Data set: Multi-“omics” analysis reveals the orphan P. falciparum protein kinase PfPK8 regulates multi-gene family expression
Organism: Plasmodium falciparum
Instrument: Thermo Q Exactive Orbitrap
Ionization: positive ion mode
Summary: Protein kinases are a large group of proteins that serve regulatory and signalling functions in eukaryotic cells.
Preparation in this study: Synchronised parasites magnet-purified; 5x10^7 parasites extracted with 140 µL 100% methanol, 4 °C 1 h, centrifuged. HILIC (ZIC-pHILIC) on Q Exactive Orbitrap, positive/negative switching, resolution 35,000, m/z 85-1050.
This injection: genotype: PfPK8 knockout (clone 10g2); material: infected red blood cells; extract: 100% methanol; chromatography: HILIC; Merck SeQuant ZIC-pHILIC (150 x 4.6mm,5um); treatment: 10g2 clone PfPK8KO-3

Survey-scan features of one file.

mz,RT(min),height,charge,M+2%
711.126,17.15,1.2e6,1,17
651.114,17.15,1.4e5,1,-
733.106,17.17,3.5e5,1,-
831.076,17.17,2.0e5,1,-
635.140,17.18,7.3e5,-,-
340.203,17.22,1.9e5,-,-
120.966,17.30,2.0e5,-,-
130.966,17.30,2.0e5,-,-
212.112,17.32,6.8e5,-,-
115.075,17.32,1.4e5,-,-
287.146,17.35,1.6e5,-,-
133.028,17.49,3.4e5,-,-
176.961,17.49,1.7e5,-,-
252.977,17.49,1.7e5,-,-
310.009,17.51,5.1e5,-,-
137.983,17.51,2.3e5,-,-
248.022,17.52,2.1e5,-,-
279.686,17.60,3.2e5,2,-
142.938,17.60,1.9e5,-,-
340.216,17.64,4.8e5,-,-
340.315,17.64,2.8e5,-,-
211.064,17.64,1.2e5,-,-
340.203,17.66,1.7e5,-,-
348.757,17.67,1.4e5,-,-
193.034,17.69,2.1e5,-,-
356.076,17.71,1.2e6,1,5
215.016,17.71,1.2e6,1,-
347.229,17.71,3.9e5,1,-
378.058,17.71,2.6e5,-,-
175.024,17.71,1.3e5,-,-
230.990,17.72,3.9e5,-,-
294.207,17.72,1.3e5,-,-
340.303,17.75,3.5e5,-,-
133.086,17.75,1.6e5,-,-
235.688,17.75,1.3e5,-,-
340.717,17.77,1.9e5,-,-
453.276,17.77,1.6e5,-,-
606.084,17.82,5.7e5,1,-
628.065,17.82,1.6e5,-,-
205.118,17.84,6.2e5,1,-
444.031,17.84,1.5e5,-,-
319.161,17.86,3.4e5,1,-
351.250,17.86,1.3e5,-,-
476.209,17.89,1.7e5,-,-
464.081,17.91,1.0e6,1,-
279.157,17.91,6.5e5,1,-
100.112,17.91,5.3e5,-,-
340.304,17.91,5.3e5,2,-
340.224,17.91,4.3e5,-,-
306.093,17.91,4.2e5,1,-
231.170,17.91,3.8e5,-,-
151.096,17.91,2.8e5,-,-
453.412,17.91,1.7e5,-,-
177.623,17.91,1.6e5,-,-
328.075,17.91,1.5e5,-,-
90.055,17.91,1.4e5,-,-
329.244,17.91,1.4e5,-,-
302.565,17.92,1.3e5,3,-
262.140,18.06,4.0e5,1,-
1054.343,18.06,1.7e5,1,-
242.642,18.08,1.4e6,2,-
424.102,18.08,1.2e6,1,7
446.084,18.08,2.1e5,-,-
213.160,18.09,1.4e5,-,-
347.249,18.09,1.3e5,-,-
466.113,18.16,2.8e5,-,-
304.161,18.20,7.0e5,1,-
276.156,18.22,3.7e5,1,-
120.966,18.22,1.5e5,-,-
337.172,18.26,2.7e5,-,-
306.075,18.32,1.3e5,-,-
340.020,18.35,2.3e5,-,-
100.112,18.37,5.4e5,-,-
223.096,18.44,3.5e5,1,-
205.068,18.44,2.8e5,-,-
348.758,18.44,1.3e5,-,-
340.707,18.45,1.3e5,-,-
100.112,18.47,5.8e5,-,-
340.316,18.52,1.4e5,2,-
307.213,18.52,1.3e5,-,-
340.303,18.57,4.1e5,2,-
340.205,18.57,2.7e5,2,-
340.216,18.71,5.0e5,2,-
453.276,18.71,1.9e5,-,-
375.223,18.76,4.4e5,1,-
340.225,18.76,2.9e5,-,-
188.116,18.81,8.2e5,2,-
100.112,18.81,5.8e5,-,-
106.086,18.81,2.0e5,-,-
340.303,18.88,4.5e5,2,-
453.410,18.88,1.7e5,-,-
131.128,18.88,1.6e5,-,-
642.393,18.90,2.4e5,1,-
340.204,18.90,2.2e5,-,-
321.700,18.92,7.8e5,2,-
120.966,18.92,1.8e5,-,-
340.216,19.00,4.5e5,2,-
340.225,19.03,2.7e5,-,-
340.294,19.13,2.4e5,-,-
412.304,19.17,1.3e5,-,-
